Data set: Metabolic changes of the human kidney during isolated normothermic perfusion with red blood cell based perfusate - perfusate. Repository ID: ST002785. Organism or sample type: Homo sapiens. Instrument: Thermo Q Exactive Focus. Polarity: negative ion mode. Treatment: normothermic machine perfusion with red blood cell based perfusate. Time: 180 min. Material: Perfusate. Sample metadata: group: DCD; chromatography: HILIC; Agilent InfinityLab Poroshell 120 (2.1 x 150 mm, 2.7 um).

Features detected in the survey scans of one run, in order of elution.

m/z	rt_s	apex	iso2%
292.016	630	1.1e5	-
90.044	630	3.5e4	-
160.061	631	7.9e4	-
286.042	633	4.4e4	-
229.001	633	3.1e4	-
271.102	633	6.3e4	-
404.104	633	3.7e4	-
122.033	634	4.7e4	-
125.900	634	3.1e4	-
119.000	635	4.4e4	-
308.098	635	2.9e4	-
215.039	635	9.5e4	-
212.065	635	4.6e4	-
417.148	636	7.3e4	-
125.900	636	3.1e4	-
152.044	637	4.8e4	-
231.087	638	3.3e4	-
142.979	639	5.7e4	-
125.900	639	3.1e4	-
235.953	640	1.3e5	-
143.035	640	7.3e4	-
555.153	641	8.1e4	-
122.032	641	3.9e4	-
237.949	641	3.6e4	-
217.108	641	3.1e4	-
153.032	643	3.0e4	-
152.986	643	3.7e4	-
135.030	644	1.4e5	-
158.046	644	1.3e5	-
122.033	644	4.6e4	-
382.107	644	4.5e4	-
221.066	644	4.1e4	-
189.013	644	8.8e4	-
233.103	644	3.6e4	-
338.117	645	1.1e5	-
216.023	645	7.6e4	-
217.071	645	3.3e4	-
151.026	645	2.6e5	-
230.039	645	2.8e5	-
284.098	645	3.3e4	-
188.112	645	2.8e4	-
203.056	646	1.2e5	-
313.112	646	1.0e5	-
167.043	646	8.8e4	-
278.000	646	7.2e4	-
191.056	646	7.0e4	-
215.092	646	3.2e4	-
173.045	646	8.4e4	-
319.026	646	8.3e4	-
231.059	646	5.6e4	-
173.093	646	5.2e4	-
317.047	646	3.5e4	-
325.125	646	3.2e4	-
157.014	646	3.1e4	-
185.082	646	2.9e4	-
189.076	647	7.6e4	-
203.092	647	3.9e4	-
272.026	647	2.9e4	-
258.070	647	2.9e4	-
98.972	647	9.4e4	-
72.009	647	3.0e4	-
241.050	647	2.9e4	-
272.086	647	1.4e5	-
331.063	647	1.3e5	-
147.066	647	1.2e5	-
290.036	647	1.0e5	-
250.104	647	6.3e4	-
299.097	647	5.0e4	-
182.068	647	4.6e4	-
187.061	647	4.3e4	-
125.035	647	3.2e4	-
454.129	647	2.8e4	-
74.025	648	1.9e5	-
200.023	648	4.8e4	-
313.053	648	3.1e4	-
277.115	648	2.9e4	-
113.035	648	7.7e4	-
114.019	648	5.2e4	-
201.076	648	4.0e4	-
227.065	648	9.8e4	-
291.131	648	8.4e4	-
263.113	648	3.5e4	-
208.057	649	1.5e5	-
432.147	649	1.5e5	-
203.960	649	7.7e4	-
146.059	649	7.6e4	-
159.030	649	5.9e4	-
159.970	649	5.7e4	-
161.009	649	5.1e4	-
96.986	649	4.3e4	-
202.072	649	4.1e4	-
284.919	649	3.8e4	-
158.993	649	3.4e4	-
219.087	649	3.1e4	-
285.085	649	2.9e4	-
244.987	649	1.1e5	-
165.040	649	8.2e4	-
132.923	649	6.6e4	-
112.040	649	3.9e4	-
364.065	649	3.0e4	-
186.077	649	1.1e5	-
241.059	649	7.9e4	-
189.040	649	7.7e4	-
272.062	649	6.6e4	-
152.033	649	6.5e4	-
116.921	649	4.0e4	-
161.913	649	3.5e4	-
202.012	650	7.7e4	-
190.018	650	6.2e4	-
292.114	650	5.3e4	-
157.986	650	5.1e4	-
200.033	650	3.9e4	-
228.015	650	3.0e4	-
218.067	650	5.9e4	-
202.035	650	4.7e4	-
182.986	650	4.6e4	-
204.051	650	3.4e4	-
235.896	650	2.9e4	-
138.970	651	1.4e5	-
160.025	651	1.0e5	-
192.911	651	5.7e4	-
222.947	651	3.4e4	-
174.040	651	1.6e5	-
238.941	651	1.3e5	-
172.967	651	8.2e4	-
200.997	651	7.9e4	-
272.826	651	6.0e4	-
195.915	651	4.5e4	-
228.876	651	3.2e4	-
195.905	651	2.2e5	-
391.120	651	1.7e5	10
186.038	651	9.0e4	-
232.046	651	4.9e4	-
202.945	651	3.9e4	-
190.035	651	3.7e4	-
216.994	651	3.6e4	-
250.878	651	3.4e4	-
252.876	651	2.9e4	-
180.900	651	2.9e4	-
205.035	652	1.1e5	-
274.824	652	6.6e4	-
140.986	652	5.8e4	-
240.000	652	5.3e4	-
343.994	652	4.6e4	-
196.902	652	4.5e4	-
245.971	652	4.3e4	-
166.980	652	3.2e4	-
195.992	652	2.9e4	-
657.067	652	3.4e4	-
272.893	652	8.0e4	-
276.988	652	4.9e4	-
125.900	652	3.9e4	-
185.989	652	3.7e4	-
257.016	653	4.4e4	-
158.009	653	3.9e4	-
418.131	653	3.8e4	-
265.147	653	4.9e4	-
223.046	653	4.6e4	-
131.023	653	3.1e4	-
195.051	653	1.2e5	-
186.985	653	6.6e4	-
119.000	653	5.1e4	-
143.915	654	5.3e4	-
130.022	655	1.5e5	-
119.001	655	3.9e4	-
140.986	655	4.7e4	-
465.970	656	3.2e4	-
635.086	657	1.9e5	-
220.119	657	9.0e4	-
125.900	657	4.3e4	-
369.982	657	2.3e5	-
452.045	658	4.9e4	-
637.085	658	4.1e4	-
493.072	658	3.0e4	-
697.007	658	1.7e5	-
634.087	658	1.6e5	-
125.900	658	3.9e4	-
368.984	658	2.0e5	-
696.009	658	1.6e5	-
317.039	658	7.5e4	-
182.997	659	1.0e5	-
695.011	660	8.8e4	-
119.070	660	4.3e4	-
166.980	660	3.4e4	-
353.996	660	1.5e5	-
188.056	660	1.2e5	-
344.005	660	1.1e5	-
636.084	660	1.1e5	-
140.986	660	4.7e4	-
699.006	660	4.0e4	-
316.034	660	3.0e4	-
325.183	660	3.0e4	-
252.914	661	8.1e4	-
370.979	661	7.0e4	-
272.866	661	4.2e4	-
258.005	661	3.3e4	-
96.986	661	3.0e4	-
194.927	661	1.4e5	-
174.994	661	1.3e5	-
176.933	661	3.4e4	-
